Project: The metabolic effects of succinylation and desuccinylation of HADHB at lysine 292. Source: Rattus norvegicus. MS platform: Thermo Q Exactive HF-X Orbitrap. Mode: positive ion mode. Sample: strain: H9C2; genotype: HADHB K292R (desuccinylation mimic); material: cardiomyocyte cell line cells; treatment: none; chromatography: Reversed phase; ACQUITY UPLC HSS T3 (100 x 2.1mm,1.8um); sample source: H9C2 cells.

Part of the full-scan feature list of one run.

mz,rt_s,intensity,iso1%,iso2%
415.2670,173,1.1e6,-,-
608.3139,173,9.6e5,-,-
245.1865,173,8.3e5,-,-
238.0275,173,8.2e5,-,-
155.9932,173,7.8e5,-,-
256.2639,173,7.5e5,-,-
155.3259,173,7.4e5,-,-
699.7810,173,6.4e5,-,-
170.0812,173,6.0e5,-,-
431.8261,174,3.6e6,-,-
354.1452,174,2.3e6,-,-
386.2340,174,1.3e6,-,-
125.0600,174,1.2e6,-,-
223.1538,174,8.9e5,-,-
470.2997,174,7.9e5,-,-
102.0384,174,7.4e5,-,-
218.1384,174,6.5e5,-,-
163.1246,174,6.3e5,-,-
183.1013,175,2.0e6,-,-
338.3418,175,7.6e5,-,-
149.0163,175,6.5e5,-,-
379.2242,176,2.8e6,-,-
754.1586,176,2.4e6,-,-
138.0915,176,2.1e6,-,-
432.0279,176,1.6e6,-,-
587.3077,176,1.5e6,-,-
587.5901,176,1.3e6,-,-
754.4131,176,1.2e6,-,-
245.1369,176,1.2e6,-,-
124.0588,176,9.9e5,-,-
754.6579,176,8.5e5,-,-
223.0953,176,7.8e5,-,-
174.1129,176,5.0e5,-,-
285.1570,176,2.9e6,44,-
705.9421,176,1.9e6,-,-
549.7320,176,1.5e6,-,-
291.2523,176,8.2e5,-,-
97.0290,176,6.2e5,-,-
152.0706,176,5.6e5,-,-
560.9906,177,2.0e6,94,-
